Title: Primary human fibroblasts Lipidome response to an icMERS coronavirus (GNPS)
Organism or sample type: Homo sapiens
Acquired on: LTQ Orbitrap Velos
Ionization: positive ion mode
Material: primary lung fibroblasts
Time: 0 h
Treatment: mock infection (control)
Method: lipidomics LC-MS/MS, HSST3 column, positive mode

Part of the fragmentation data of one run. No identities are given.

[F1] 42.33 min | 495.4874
226.2278(0.063), 251.0994(0.042), 275.2850(0.033), 309.3519(0.514), 310.2265(0.042), 324.3549(0.049), 346.2559(0.043), 349.4196(0.046), 351.2757(0.043), 368.2477(0.054), 377.4470(0.050), 383.2879(0.060), 396.6796(0.051), 407.3415(0.055), 410.3017(0.091), 411.2668(0.100), 413.2155(0.035), 417.4950(0.033), 421.2816(0.124), 432.4859(0.034), 434.3031(0.060), 435.4715(0.235), 436.3494(0.081), 437.3589(0.096), 438.4465(0.050), 439.2587(0.465), 440.2886(0.083), 449.5449(0.134), 450.5161(0.040), 451.3822(0.042), 452.3387(0.035), 459.4654(0.114), 463.4658(0.117), 477.4301(1.000), 478.4414(0.351), 479.3412(0.068)

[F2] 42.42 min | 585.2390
211.1877(0.167), 340.0267(0.108), 566.7969(0.059), 568.1746(1.000), 568.9318(0.034)

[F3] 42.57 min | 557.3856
309.2892(0.031), 325.3687(0.034), 357.4256(0.048), 365.4324(0.038), 372.4321(0.034), 383.4122(0.046), 411.4681(0.034), 416.1890(0.036), 423.4844(0.047), 425.2971(0.039), 427.3802(0.045), 431.5246(0.031), 441.0151(0.035), 443.3401(0.036), 459.4485(0.054), 472.0541(0.077), 472.7443(0.036), 473.4118(0.042), 475.4704(0.056), 483.4530(0.048), 484.6739(0.031), 494.4634(0.046), 496.8878(0.057), 497.5875(0.078), 499.4158(0.072), 501.4353(1.000), 512.5016(0.032), 521.5255(0.069), 525.4302(0.037), 527.6583(0.052), 538.5939(0.140), 539.5319(0.897), 540.5341(0.503), 549.2037(0.116)

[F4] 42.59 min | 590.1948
449.5124(0.054), 505.5230(0.042), 516.5236(0.030), 529.8721(0.058), 531.6260(0.040), 532.7731(0.045), 533.6840(0.036), 554.6993(0.047), 571.6478(0.219), 572.5690(0.482), 573.5784(1.000), 582.0065(0.035)

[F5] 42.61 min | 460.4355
111.1473(0.086), 113.1047(0.212), 131.0079(1.000), 177.2184(0.033), 210.2226(0.038), 330.1486(0.065), 342.8551(0.031), 346.3841(0.042), 364.0340(0.030), 375.4560(0.067), 383.3800(0.108), 387.2764(0.065), 400.3911(0.056), 402.3175(0.090), 403.2886(0.069), 404.2391(0.167), 414.4508(0.030), 415.4359(0.031), 425.4142(0.085), 428.3799(0.036), 442.3526(0.504), 443.4185(0.371), 444.4303(0.037), 451.8147(0.042)

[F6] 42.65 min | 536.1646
147.0650(0.031), 149.0442(0.520), 167.0548(0.153), 221.0833(0.103), 223.0627(0.104), 225.0418(0.033), 239.0938(0.071), 281.0501(0.587), 299.0607(1.000), 326.9638(0.049), 341.0167(0.079), 344.9749(0.211), 359.0271(0.160), 415.0351(0.475), 503.1055(0.032)

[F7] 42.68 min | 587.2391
211.2466(0.083), 212.2049(0.034), 342.1111(0.054), 529.5740(0.033), 568.6513(0.057), 570.1227(1.000)

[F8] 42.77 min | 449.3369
151.1391(0.038), 165.1102(0.074), 179.1537(0.045), 183.1989(0.044), 291.2136(0.030), 309.3681(0.032), 365.3147(0.032), 389.4529(0.095), 391.3560(0.146), 393.3785(0.085), 403.4910(0.081), 405.3896(0.040), 413.4734(0.107), 414.2477(0.034), 431.4455(1.000), 432.4379(0.070), 433.2083(0.081)

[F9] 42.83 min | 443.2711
331.1787(0.037), 358.3403(0.056), 387.2592(1.000), 388.3923(0.046), 425.4553(0.125), 426.4845(0.031)

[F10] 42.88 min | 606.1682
266.3159(0.070), 324.3348(0.057), 377.3999(0.055), 392.4032(0.056), 405.3734(0.054), 431.3656(0.055), 486.4493(0.055), 487.7240(0.058), 505.5977(0.055), 515.6246(0.093), 517.6942(0.076), 518.5988(0.059), 524.4856(0.058), 530.2473(0.108), 531.6617(0.080), 532.6249(0.106), 534.4725(0.063), 543.0025(0.071), 543.7419(0.079), 545.6452(0.303), 546.6470(0.309), 547.7213(0.170), 548.5775(0.106), 553.3483(0.064), 559.5190(0.077), 560.8591(0.068), 561.9070(0.057), 569.8000(0.063), 570.6376(0.149), 572.5363(0.076), 573.7042(0.128), 574.7746(0.056), 587.6365(0.456), 588.5816(1.000), 589.5380(0.349), 597.9185(0.068)

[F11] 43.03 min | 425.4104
239.0840(0.059), 241.2330(0.032), 267.2251(0.041), 271.2963(0.035), 281.1422(0.044), 295.2394(0.055), 309.3699(0.062), 325.2164(0.040), 327.2813(0.031), 339.2370(0.031), 351.3228(0.089), 365.2150(0.184), 366.3146(0.175), 367.3169(0.056), 369.3681(0.154), 379.4245(0.043), 380.3523(0.043), 381.1393(0.032), 384.3558(0.041), 389.4231(0.162), 391.4236(0.045), 393.4133(0.059), 396.4814(0.070), 407.4307(1.000), 408.4589(0.184)

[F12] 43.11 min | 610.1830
149.0443(0.162), 167.0548(0.047), 221.0833(0.244), 239.0939(0.150), 266.9980(0.032), 281.0502(0.125), 285.0086(0.275), 299.0607(0.206), 344.9752(0.049), 355.0685(1.000), 400.9833(0.104), 415.0348(0.102), 418.9933(0.080)

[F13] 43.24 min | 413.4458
95.0853(0.052), 111.0434(0.080), 123.1162(0.032), 129.0539(0.063), 171.0046(0.123), 189.0148(0.226), 298.3083(0.030), 301.1395(1.000), 302.1425(0.048), 366.3730(0.034), 382.4011(0.031), 395.3341(0.046)

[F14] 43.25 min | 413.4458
111.1135(0.065), 129.1405(0.059), 209.1748(0.039), 225.1649(0.043), 245.2281(0.090), 255.2879(0.246), 267.3007(0.080), 269.2981(0.194), 271.3105(0.052), 273.2442(0.100), 283.3417(0.094), 287.3116(0.042), 295.3572(0.043), 301.1889(0.433), 302.2844(0.048), 311.3250(0.054), 313.1983(0.087), 317.3571(0.035), 323.2729(0.035), 325.2108(0.095), 329.3190(0.060), 339.3454(0.075), 353.3680(0.287), 355.3336(0.130), 357.3820(0.198), 366.4135(0.220), 367.4177(0.108), 369.3595(0.067), 371.3091(0.096), 377.2889(0.117), 381.3789(0.038), 394.7878(0.095), 395.4402(1.000), 396.4409(0.258), 397.4003(0.040), 405.1514(0.044)

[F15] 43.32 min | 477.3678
209.1955(0.035), 211.1772(0.032), 333.3622(0.031), 335.4018(0.072), 392.0366(0.041), 403.3713(0.085), 417.4121(0.125), 418.4431(0.033), 419.4758(0.058), 421.4131(0.081), 431.4465(0.067), 441.4326(0.118), 445.4000(0.053), 446.3638(0.032), 458.4785(0.079), 459.4999(1.000), 460.4103(0.285)

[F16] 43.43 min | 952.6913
227.2261(0.661), 255.2676(1.000), 487.4659(0.043), 515.5269(0.044), 935.1273(0.065), 935.8250(0.224)

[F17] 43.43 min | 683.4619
146.9815(0.032), 252.2674(0.078), 264.2675(1.000), 265.2710(0.313), 282.2781(0.078), 500.4415(0.305), 502.4968(0.058), 503.4994(0.037), 505.5143(0.041), 520.5063(0.049), 521.5078(0.039), 552.6076(0.037), 624.4335(0.405)

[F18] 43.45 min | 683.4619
264.2412(0.529), 265.2964(0.134), 341.1227(0.039), 355.1049(0.041), 429.1079(0.176), 502.5777(0.591), 503.5951(0.390), 504.5591(0.086), 505.6549(0.067), 520.6132(0.190), 521.6408(0.086), 552.6700(0.034), 623.5905(0.090), 624.5347(1.000), 625.5570(0.058), 665.3302(0.125), 666.3959(0.229)

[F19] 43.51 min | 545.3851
255.2899(0.042), 265.2217(0.040), 309.2309(0.031), 310.2425(0.042), 311.2800(0.033), 327.4083(0.031), 335.2221(0.037), 371.0241(0.057), 414.4066(0.036), 415.4690(0.043), 427.2894(0.041), 431.5305(0.038), 443.4619(0.037), 445.3919(0.031), 457.5116(0.118), 460.4902(0.046), 469.4716(0.032), 471.5184(0.282), 473.5083(0.037), 485.4671(0.152), 486.3867(0.053), 487.4461(0.115), 488.5085(0.074), 489.5328(0.254), 499.5248(0.052), 500.5403(0.126), 501.6801(0.044), 502.5352(0.057), 503.6772(0.045), 509.4497(0.080), 510.4392(0.067), 515.5340(0.039), 526.7053(0.204), 527.5267(1.000), 528.4827(0.255), 536.5189(0.038)

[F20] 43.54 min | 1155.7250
533.5664(0.291), 564.6333(0.310), 595.5310(0.082), 641.8674(0.148), 647.4537(0.220), 704.5463(0.237), 705.6199(0.204), 725.3820(0.186), 743.1539(0.207), 793.6335(0.144), 799.5569(0.257), 846.7407(0.219), 873.5699(0.075), 889.6437(0.139), 896.4810(0.244), 901.6614(0.193), 946.8649(0.375), 1003.8405(0.323), 1059.8975(0.164), 1068.9661(0.859), 1070.7491(0.303), 1126.3153(0.428), 1137.9667(1.000)

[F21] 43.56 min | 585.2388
211.1791(0.261), 247.2240(0.047), 340.0188(0.205), 371.2391(0.048), 454.9747(0.031), 472.3673(0.058), 525.4077(0.066), 527.5100(0.047), 541.4914(0.036), 548.6569(0.037), 549.4799(0.030), 552.5905(0.150), 553.6342(0.107), 566.5080(0.201), 567.6912(0.753), 568.2989(1.000)

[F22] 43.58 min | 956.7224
227.1150(0.630), 255.1721(1.000), 256.0517(0.031), 299.2164(0.044), 359.3527(0.053), 387.2512(0.048), 939.8048(0.109)

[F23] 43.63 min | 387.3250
173.1389(0.088), 187.1254(0.030), 201.0727(1.000), 217.2524(0.051), 219.1174(0.104), 243.2556(0.093), 331.2602(0.047), 352.4281(0.048), 369.3758(0.100), 370.3180(0.110)

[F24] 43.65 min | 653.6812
227.2225(0.033), 255.2069(0.071), 283.3009(0.040), 326.3372(0.478), 327.3575(1.000), 328.3429(0.508), 621.6546(0.040), 635.6508(0.062), 636.4874(0.034)

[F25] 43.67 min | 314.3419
296.3738(1.000), 297.3017(0.090)

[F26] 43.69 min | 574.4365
308.2714(0.082), 311.3609(0.093), 319.2189(0.060), 337.3445(0.126), 338.3263(0.058), 339.3520(0.062), 345.3543(0.065), 365.3042(0.049), 369.3265(0.066), 430.3571(0.059), 431.4035(0.053), 461.5109(0.150), 462.5514(0.047), 473.5252(0.054), 487.4183(0.362), 488.2866(0.056), 500.4590(0.061), 511.3897(0.052), 513.3724(0.054), 514.2820(0.144), 515.5173(0.065), 516.5233(0.119), 517.4589(0.084), 518.6718(0.101), 528.5250(0.071), 529.4200(0.086), 532.6225(0.049), 537.6722(0.106), 538.6954(0.138), 539.4973(0.119), 542.6288(0.119), 555.6730(0.261), 556.5656(1.000), 557.5089(0.234), 558.5545(0.046), 565.8151(0.067)

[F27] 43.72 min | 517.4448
363.3265(0.151), 405.3427(1.000), 406.0941(0.039), 445.4160(0.050), 502.4628(0.130)

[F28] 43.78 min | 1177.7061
884.6037(0.141), 885.6069(0.441), 886.6097(1.000), 1133.7134(0.114), 1159.6938(0.039), 1177.7065(0.101)

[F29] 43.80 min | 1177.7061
884.7645(0.151), 885.7656(0.417), 886.7511(1.000), 1159.8782(0.061)

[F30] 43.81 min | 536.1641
147.0652(0.038), 149.0443(0.666), 167.0548(0.193), 221.0834(0.101), 223.0627(0.065), 225.0419(0.095), 239.0939(0.073), 281.0502(0.578), 299.0608(1.000), 326.9645(0.078), 341.0165(0.064), 344.9750(0.359), 359.0270(0.131), 415.0352(0.110)

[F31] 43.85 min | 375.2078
319.1807(1.000), 357.3409(0.094)

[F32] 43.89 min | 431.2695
118.1275(0.038), 318.9872(0.115), 320.9745(0.259), 343.0655(0.043), 375.2863(1.000), 413.4273(0.067)

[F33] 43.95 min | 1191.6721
98.9751(0.031), 158.9960(0.066), 170.9958(0.153), 185.0110(0.040), 201.0061(0.065), 219.0165(0.046), 261.0272(1.000), 279.0378(0.312), 380.2454(0.133), 392.2455(0.031), 394.2605(0.033), 542.2979(0.061), 722.5493(0.036), 884.6023(0.464), 900.5767(0.128), 1147.6964(0.064)

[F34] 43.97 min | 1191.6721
542.3394(0.173), 780.6650(0.049), 882.7292(0.037), 884.7517(0.338), 900.7208(1.000), 1173.9189(0.113)

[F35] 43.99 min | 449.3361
123.1183(0.045), 235.1592(0.038), 307.2918(0.032), 361.3593(0.040), 375.3770(0.062), 389.3340(0.085), 391.3667(0.124), 393.2558(0.126), 403.4130(0.056), 405.3144(0.032), 413.3766(0.070), 417.4196(0.071), 419.4100(0.064), 421.4485(0.041), 431.3944(1.000), 432.3290(0.101), 433.0603(0.087)

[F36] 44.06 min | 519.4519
363.3610(0.034), 364.3457(0.123), 365.4089(0.082), 405.3553(0.143), 406.3633(0.720), 407.3611(1.000), 447.5495(0.066), 459.4139(0.039), 461.3973(0.033), 501.4711(0.266), 502.5038(0.070), 503.6057(0.044), 504.4951(0.184)

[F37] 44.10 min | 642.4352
519.4123(0.050), 624.6977(0.201), 625.4973(1.000)

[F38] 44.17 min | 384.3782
310.3091(0.524), 323.3294(0.392), 366.3712(1.000), 384.3817(0.195)

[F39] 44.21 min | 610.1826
149.0444(0.192), 167.0549(0.057), 221.0835(0.277), 225.0418(0.030), 239.0941(0.175), 266.9982(0.042), 281.0503(0.138), 285.0089(0.349), 299.0609(0.239), 344.9755(0.056), 355.0687(1.000), 400.9837(0.124), 415.0354(0.103), 418.9942(0.089)

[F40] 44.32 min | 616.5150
141.1756(0.092), 177.1081(0.049), 309.1717(0.070), 358.1339(0.077), 359.1786(0.231), 361.2322(0.055), 416.3797(0.096), 467.5047(0.049), 475.4755(0.109), 476.3062(0.320), 477.5612(0.086), 478.4442(0.065), 485.3342(0.048), 486.3554(0.067), 491.5936(0.059), 502.4002(0.052), 503.4048(0.132), 504.9522(0.067), 511.4969(0.073), 529.3054(0.133), 530.8273(0.060), 531.6038(0.105), 540.6634(0.049), 542.3964(0.103), 554.1921(0.048), 556.2678(0.259), 558.3987(0.685), 559.1928(0.122), 561.4952(0.099), 572.4727(0.058), 581.5377(0.160), 597.7021(0.096), 598.5649(1.000), 599.4389(0.707), 600.9226(0.048), 607.7108(0.294)
